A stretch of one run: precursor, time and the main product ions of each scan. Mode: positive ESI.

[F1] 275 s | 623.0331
289.9453   74; 291.9380   41; 331.9534   109; 351.9601   101
353.9535   48; 393.9704   209; 395.9648   44; 413.9767   131
415.9729   145; 455.9871   174; 457.9830   67; 475.9936   208
477.9898   380; 478.9900   42; 540.0055   988; 541.0106   118
558.0164   349; 623.0317   999

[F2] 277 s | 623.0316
287.9498   52; 289.9428   76; 290.9288   53; 331.9540   120
351.9592   102; 353.9539   54; 393.9708   219; 413.9776   154
415.9739   120; 455.9863   215; 457.9844   76; 475.9939   219
477.9895   410; 478.9868   58; 540.0060   999; 541.0082   132
558.0186   340; 623.0312   993

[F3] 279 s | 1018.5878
462.2654   293; 463.2675   96; 464.2809   999; 465.2846   336
466.2822   140; 480.2753   282; 481.2815   90; 482.2916   434
483.2911   124; 498.2887   228; 499.2918   112; 500.3024   436
501.3023   155; 502.3004   62; 516.2961   145; 517.3089   58
522.2846   663; 523.2894   128

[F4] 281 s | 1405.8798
464.2825   446; 465.2868   150; 466.2848   52; 482.2919   385
483.2951   92; 484.2942   47; 500.3029   999; 501.3074   269
502.3062   85; 999.6060   318; 1000.6019   169; 1001.6105   92
1002.6068   23

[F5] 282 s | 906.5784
339.2617   40; 464.1434   21; 464.2813   999; 465.2862   252
466.2860   73; 482.2910   108; 483.2935   28; 500.2989   77
501.3084   21

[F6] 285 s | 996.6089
285.2570   30; 339.2671   37; 464.2812   999; 465.2851   245
466.2823   59; 482.2914   167; 483.2946   42; 500.3014   128
501.3057   30

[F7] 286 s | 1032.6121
339.2662   24; 399.3164   55; 417.3339   41; 462.2641   23
464.2826   999; 465.2849   295; 466.2818   85; 482.2943   232
483.2903   63; 497.2877   25; 500.3017   260; 501.3059   67
504.2775   34; 522.2789   37; 538.2521   134; 539.2574   51
556.2648   34; 965.5117   26

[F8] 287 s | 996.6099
339.2667   43; 464.2810   999; 465.2847   253; 466.2813   55
482.2926   166; 483.2979   36; 500.3036   108; 501.3062   28

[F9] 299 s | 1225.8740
355.2615   468; 356.2663   119; 373.2717   999; 374.2755   259
375.2771   34; 391.2819   72; 392.2878   22; 781.5637   22
799.5726   66; 800.5755   41; 817.5828   225; 818.5889   111
819.5905   35

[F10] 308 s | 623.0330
289.9424   60; 291.9369   53; 331.9548   122; 351.9595   92
373.9695   53; 393.9699   196; 413.9744   142; 415.9706   118
455.9891   203; 457.9813   79; 475.9922   243; 477.9900   393
478.9830   53; 540.0060   999; 541.0096   135; 558.0168   275
559.0192   47; 623.0317   990

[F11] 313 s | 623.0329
287.9446   48; 289.9486   78; 290.9292   73; 331.9530   99
351.9594   80; 393.9705   240; 413.9748   121; 415.9739   155
455.9882   208; 457.9829   80; 475.9911   247; 477.9904   386
478.9922   56; 540.0070   999; 541.0082   112; 558.0183   349
559.0252   46; 623.0336   970

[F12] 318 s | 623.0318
269.9348   51; 289.9448   67; 290.9268   50; 331.9526   106
351.9589   72; 393.9704   194; 413.9761   143; 415.9727   136
455.9869   174; 457.9776   58; 475.9934   193; 477.9889   370
478.9852   48; 540.0060   953; 541.0112   128; 558.0175   328
559.0191   48; 623.0306   999

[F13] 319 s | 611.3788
135.1153   156; 141.0188   211; 147.1163   157; 161.1333   187
201.1646   183; 253.1964   142; 255.2105   335; 257.2257   999
258.2292   217; 273.2194   501; 274.2237   122; 283.2410   137
303.2303   204; 363.3026   227; 381.3127   379; 382.3154   145
399.3231   252; 417.3363   164

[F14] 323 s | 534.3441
161.1315   91; 184.0732   323; 213.1658   88; 215.1808   101
241.1955   84; 255.2067   114; 365.3171   303; 366.3199   107
383.3293   890; 384.3313   262; 399.3226   108; 401.3375   344
402.3423   100; 457.3289   252; 463.2843   999; 464.2834   257
465.2843   84; 481.2948   117

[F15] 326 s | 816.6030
252.2688   32; 282.2777   999; 283.2818   202; 300.2881   214
301.2923   33

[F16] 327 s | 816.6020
211.2036   20; 252.2684   47; 264.2674   20; 282.2780   999
283.2809   190; 300.2879   188; 301.2931   40

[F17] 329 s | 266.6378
104.1067   254; 112.9942   111; 124.9974   240; 127.0042   41
130.9990   53; 149.0136   73; 162.9440   58; 167.0239   56
181.0251   199; 184.0730   999; 185.0754   44; 190.9585   70
198.9711   62; 214.9644   47; 216.9724   171; 240.0992   642
241.1026   50; 264.2702   53

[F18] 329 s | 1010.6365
104.1067   27; 184.0726   999; 185.0768   52; 457.2310   47
494.3220   509; 495.3251   150; 496.3272   24; 516.3020   107
517.3107   23; 518.3208   118; 519.3177   26

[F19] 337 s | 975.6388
104.1058   166; 184.0724   489; 185.0784   25; 457.2263   33
464.3177   31; 476.3076   56; 482.3198   607; 483.3236   150
484.3265   22; 494.3224   999; 495.3239   203; 496.3285   50
516.3055   89; 517.2999   23; 975.6430   59

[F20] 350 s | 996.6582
104.1069   30; 184.0727   999; 185.0755   59; 367.3342   92
385.3436   68; 478.3282   29; 494.3210   58; 496.3370   630
497.3390   148; 498.3408   27; 544.3369   22

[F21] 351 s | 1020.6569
104.1064   109; 184.0731   323; 185.0756   24; 367.3338   113
368.3366   33; 385.3439   85; 420.3849   37; 425.3348   67
443.3480   72; 459.2451   44; 496.3395   46; 497.3404   27
502.3293   53; 518.3186   215; 519.3243   66; 520.3376   999
521.3411   292; 522.3430   59

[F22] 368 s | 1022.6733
104.1068   136; 184.0727   311; 185.0758   31; 339.2887   51
465.2960   22; 496.3364   111; 497.3412   87; 498.3473   25
504.3389   49; 510.3547   90; 511.3555   32; 518.3200   22
522.3527   999; 523.3564   342; 524.3021   39; 524.3597   65
544.3351   32

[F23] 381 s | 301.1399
104.1090   131; 136.9265   134; 154.9437   100; 172.9515   217
184.0714   453; 185.0831   96; 190.9627   999; 192.9604   117
208.9729   100; 210.9587   100; 212.2361   101; 216.9624   131
228.9804   389; 240.1018   137; 245.0802   135; 246.9892   228
299.0531   133; 301.1422   281

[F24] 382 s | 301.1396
104.1030   161; 125.0007   145; 136.9273   205; 154.9437   144
172.9521   326; 184.0308   123; 184.0737   563; 190.9620   999
208.9640   107; 210.9702   182; 216.9804   217; 228.9775   703
246.9854   261; 265.0185   129; 283.0276   260; 284.0278   147
299.0599   504; 301.1440   271

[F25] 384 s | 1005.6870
104.1065   122; 184.0722   286; 506.3597   66; 524.3690   999
525.3704   265; 526.3760   38

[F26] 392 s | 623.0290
184.0709   170; 283.0226   76; 289.9427   115; 331.9527   110
341.3020   68; 351.9546   100; 393.9673   190; 395.9680   65
413.9745   165; 415.9645   129; 455.9843   180; 475.9965   200
477.9869   439; 539.9117   117; 540.0029   999; 541.0095   115
558.0143   402; 623.0300   970

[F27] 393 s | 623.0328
283.0205   78; 287.9482   68; 309.9501   69; 331.9536   129
333.9470   62; 341.3026   61; 351.9620   148; 393.9707   181
413.9792   149; 415.9719   145; 455.9908   205; 457.9804   88
475.9806   130; 477.9861   329; 540.0068   999; 541.0195   86
558.0124   297; 623.0313   862

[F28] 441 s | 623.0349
184.0717   71; 289.9441   77; 290.9297   81; 331.9579   158
351.9655   68; 393.9711   226; 395.9704   70; 413.9751   157
415.9696   130; 455.9824   127; 457.9848   70; 475.9947   273
477.9927   479; 539.9185   90; 540.0086   999; 541.0087   114
558.0078   279; 623.0320   957

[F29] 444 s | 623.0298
289.9416   63; 291.9388   67; 311.9413   60; 329.9594   56
331.9522   116; 351.9600   94; 353.9593   86; 391.9774   82
393.9697   281; 413.9700   136; 415.9682   148; 455.9820   264
475.9915   224; 477.9864   400; 540.0056   999; 541.0034   133
558.0189   309; 623.0303   970

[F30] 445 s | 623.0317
247.9308   64; 289.9408   95; 291.9393   63; 329.9605   75
331.9597   116; 351.9560   97; 393.9665   247; 413.9810   202
415.9730   150; 455.9854   231; 457.9746   68; 475.9977   319
477.9861   482; 478.9794   106; 540.0038   964; 541.0109   130
558.0136   352; 623.0333   999

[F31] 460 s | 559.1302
223.0667   72; 224.0534   30; 225.0493   68; 226.0464   27
227.0440   53; 228.0357   19; 284.9977   23; 286.0184   32
287.0028   40; 299.0728   32; 300.0637   39; 301.0634   72
302.0593   18; 355.0686   30; 357.0714   56; 358.0674   30
359.0583   36; 559.1302   999

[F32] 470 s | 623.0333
269.9371   74; 289.9478   132; 291.9348   80; 331.9507   117
336.9516   62; 351.9597   90; 393.9690   218; 413.9832   107
415.9692   147; 455.9885   206; 475.9929   192; 477.9865   387
478.9726   71; 540.0040   999; 541.0135   133; 558.0143   362
559.0178   66; 623.0295   861

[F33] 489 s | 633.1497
184.0721   24; 223.0613   22; 224.0583   15; 225.0435   23
227.0425   21; 250.2511   14; 264.2696   20; 286.0134   18
299.0620   13; 300.0604   13; 301.0548   30; 355.0653   22
356.0609   18; 357.0482   25; 361.0284   19; 375.0709   16
376.0893   13; 633.1490   999

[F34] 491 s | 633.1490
158.9631   12; 223.0410   14; 223.0681   17; 224.0608   20
225.0552   21; 285.9945   12; 287.0040   19; 299.0591   20
300.0662   18; 301.0547   23; 355.0679   13; 356.0679   15
357.0663   37; 358.0724   21; 361.0238   34; 362.0099   12
373.0824   15; 633.1512   999

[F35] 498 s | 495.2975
104.1046   55; 105.1112   35; 125.0004   76; 135.1198   23
184.0725   999; 184.8848   22; 185.0780   91; 313.2798   21
495.2986   942

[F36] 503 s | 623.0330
289.9440   82; 290.9255   49; 331.9520   131; 351.9567   73
393.9701   219; 395.9639   56; 413.9756   129; 415.9682   129
416.9514   49; 455.9812   173; 457.9775   68; 475.9898   255
477.9869   355; 540.0048   981; 541.0037   114; 558.0153   303
559.0215   60; 623.0311   999

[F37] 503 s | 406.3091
119.0859   55; 121.1038   46; 130.0690   67; 149.1280   59
156.0811   42; 182.0937   55; 183.0721   145; 184.0721   144
185.0793   52; 187.1530   43; 196.0731   143; 197.0846   115
198.0924   89; 207.0994   39; 264.2668   109; 265.2831   51
378.3126   139; 406.3090   999

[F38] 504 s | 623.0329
287.9398   54; 289.9453   74; 290.9204   54; 291.9323   57
331.9517   108; 333.9471   52; 351.9613   67; 393.9668   273
413.9748   145; 415.9713   207; 455.9834   169; 457.9843   80
475.9932   180; 477.9895   385; 540.0065   999; 541.0010   103
558.0139   343; 623.0298   848

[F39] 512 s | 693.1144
134.9997   45; 158.9661   43; 164.9162   41; 184.0719   470
185.0793   80; 216.9272   54; 223.0899   37; 224.1770   36
226.9327   44; 282.2873   39; 363.1744   51; 365.1397   56
421.2101   38; 514.4372   35; 560.2786   43; 691.4424   57
691.5052   48; 693.1131   999

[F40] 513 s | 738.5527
120.9691   130; 158.9627   152; 184.0721   999; 185.0795   251
200.9445   125; 226.9357   101; 226.9509   105; 263.8916   86
270.9779   80; 271.9961   72; 298.2797   79; 321.1471   89
421.2394   117; 555.4395   91; 555.5089   75; 735.5422   95
736.5581   109; 738.5516   914

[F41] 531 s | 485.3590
161.0643   48; 172.9448   50; 468.3980   64; 483.3507   62
485.3596   999

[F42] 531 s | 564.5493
158.9584   61; 164.9219   73; 184.8868   18; 226.9542   59
236.2314   16; 262.2329   17; 264.2301   27; 264.2685   233
265.2442   17; 265.2733   36; 282.2786   15; 429.3324   20
561.2537   20; 561.3948   22; 562.3866   15; 562.4966   22
562.5320   20; 564.5464   999

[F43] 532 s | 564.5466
142.9428   17; 158.9450   11; 158.9696   34; 164.9225   52
226.9487   41; 236.2372   16; 264.2253   13; 264.2661   139
265.2557   26; 282.2774   17; 283.2816   11; 429.3243   17
447.2987   11; 548.5128   11; 561.4045   19; 562.4742   12
562.5178   21; 564.5468   999

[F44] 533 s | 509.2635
95.0872   71; 135.0071   66; 142.9372   999; 143.9333   66
144.9341   98; 184.0693   88; 224.2329   98; 236.2329   313
249.9121   63; 250.2397   74; 252.2653   73; 264.2338   200
264.2678   800; 265.2639   184; 282.2731   91; 283.2701   88
506.4182   64; 507.3809   71

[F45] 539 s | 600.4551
109.0965   47; 111.0748   53; 134.9376   43; 134.9789   46
135.0045   109; 200.9566   211; 308.2391   44; 317.1696   120
318.1689   67; 319.1432   65; 319.1854   246; 369.3595   52
532.4637   999; 533.4702   335; 534.4762   84; 554.1869   47
597.4413   91; 598.4732   52

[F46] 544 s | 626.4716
142.9404   55; 158.9570   93; 164.9208   46; 216.9232   78
218.9154   49; 226.9502   206; 321.1445   47; 421.2395   54
422.2458   44; 540.0196   48; 541.0024   54; 558.4875   999
559.4844   388; 560.2733   44; 560.4955   96; 623.0138   143
624.4790   51; 624.5173   44

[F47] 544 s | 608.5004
134.9987   93; 153.1555   65; 164.9243   65; 200.9469   510
248.1344   70; 264.2392   77; 264.2776   87; 265.2694   69
283.2584   502; 284.2527   106; 320.1970   91; 336.9302   117
530.5139   71; 605.3326   80; 605.4214   175; 605.4680   179
606.4745   109; 608.5005   999

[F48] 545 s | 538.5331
200.9580   35; 234.2219   18; 236.2359   52; 237.2367   35
250.2519   41; 252.2657   24; 254.2424   10; 256.2687   14
262.2513   425; 263.2566   99; 264.2641   273; 265.2705   72
280.2644   57; 281.2630   13; 282.2442   11; 282.2784   64
536.5037   16; 538.5317   999

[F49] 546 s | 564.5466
158.9644   69; 226.9522   101; 236.2376   23; 250.2543   46
252.2669   86; 262.2507   540; 263.2561   97; 264.2671   848
265.2311   30; 265.2712   157; 266.2692   35; 280.2552   110
281.2602   25; 282.2769   205; 283.2760   36; 298.2663   20
562.4351   19; 564.5485   999

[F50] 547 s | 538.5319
200.9506   47; 236.2384   41; 250.2566   28; 252.2654   18
254.2484   13; 256.2642   13; 262.2507   145; 263.2566   39
264.2628   95; 265.2700   32; 280.2239   18; 280.2541   35
281.2636   10; 282.2801   20; 535.4277   10; 536.4642   17
536.5212   18; 538.5314   999

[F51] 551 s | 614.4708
216.9046   50; 264.2687   54; 284.2585   71; 285.0043   47
336.2680   90; 339.2349   58; 544.2592   65; 546.3353   47
546.3904   144; 546.4794   999; 547.3862   69; 547.4901   546
548.5040   86; 611.4488   82; 611.4792   74; 612.4099   78
612.4636   102; 612.5061   83

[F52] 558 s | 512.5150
142.9377   158; 144.9419   22; 149.0904   26; 226.1773   23
227.1467   28; 251.0029   23; 336.3078   31; 509.4024   24
509.5858   54; 510.4622   35; 510.5126   70; 510.5803   26
512.5151   999

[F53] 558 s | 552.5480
142.9357   177; 142.9636   30; 173.1264   34; 218.9223   28
250.2436   34; 251.2215   30; 252.2711   35; 264.2542   61
289.9167   28; 294.1935   30; 348.3278   30; 383.3145   38
503.4961   30; 549.4422   32; 550.4451   38; 550.5172   76
550.6274   38; 552.5516   999

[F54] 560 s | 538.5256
236.2310   28; 252.2660   130; 253.2738   45; 264.1702   20
264.2669   999; 265.2680   178; 282.2747   173; 283.2835   55
538.5319   560

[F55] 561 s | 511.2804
142.8953   50; 142.9370   999; 143.9382   33; 144.9339   47
146.9370   34; 150.0916   33; 154.0551   34; 160.8941   33
160.9510   33; 283.2444   45; 318.7886   57; 345.0939   33
470.3911   32; 508.4736   38; 508.5781   322; 509.4960   35
509.5824   165; 511.2753   45

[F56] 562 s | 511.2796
107.0794   34; 109.1011   35; 142.9098   57; 142.9374   999
143.9379   30; 144.9369   90; 147.1146   44; 174.0292   31
256.2970   43; 285.2099   27; 343.1849   26; 508.3589   31
508.4237   52; 508.5759   235; 509.4330   36; 509.4817   31
509.5830   225

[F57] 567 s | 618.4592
142.9387   130; 164.8813   81; 164.9213   452; 319.1819   67
331.9599   49; 393.9702   67; 475.9799   61; 477.9748   57
478.0042   96; 540.0104   269; 558.0160   129; 560.5031   999
561.5044   476; 562.5087   88; 615.4622   110; 615.4977   99
616.4715   59; 616.5265   76

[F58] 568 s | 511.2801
142.9373   999; 144.9334   51; 160.9480   24; 369.3447   23
508.5800   71; 509.5853   48

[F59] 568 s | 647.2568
142.9366   398; 144.9363   24; 164.9208   999; 166.9158   62
232.9070   382; 264.2641   64; 560.5083   26; 586.5214   224
587.5217   112; 588.5184   24; 644.4119   22; 644.5079   38
644.5547   29; 645.5145   93

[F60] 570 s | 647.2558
95.0838   39; 102.1288   38; 142.9379   139; 144.9384   26
164.9198   999; 164.9530   33; 166.9122   62; 232.9046   291
234.8945   59; 253.0591   26; 253.2688   27; 264.2755   47
301.3028   27; 421.2048   26; 586.4525   30; 586.5263   108
587.5162   56; 645.5058   47

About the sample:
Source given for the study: animalia
Acquired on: maXis
Preparation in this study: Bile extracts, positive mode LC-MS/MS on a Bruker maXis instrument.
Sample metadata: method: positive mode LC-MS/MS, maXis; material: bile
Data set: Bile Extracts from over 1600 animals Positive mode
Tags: Bile Acids, Animals, Bile Salts
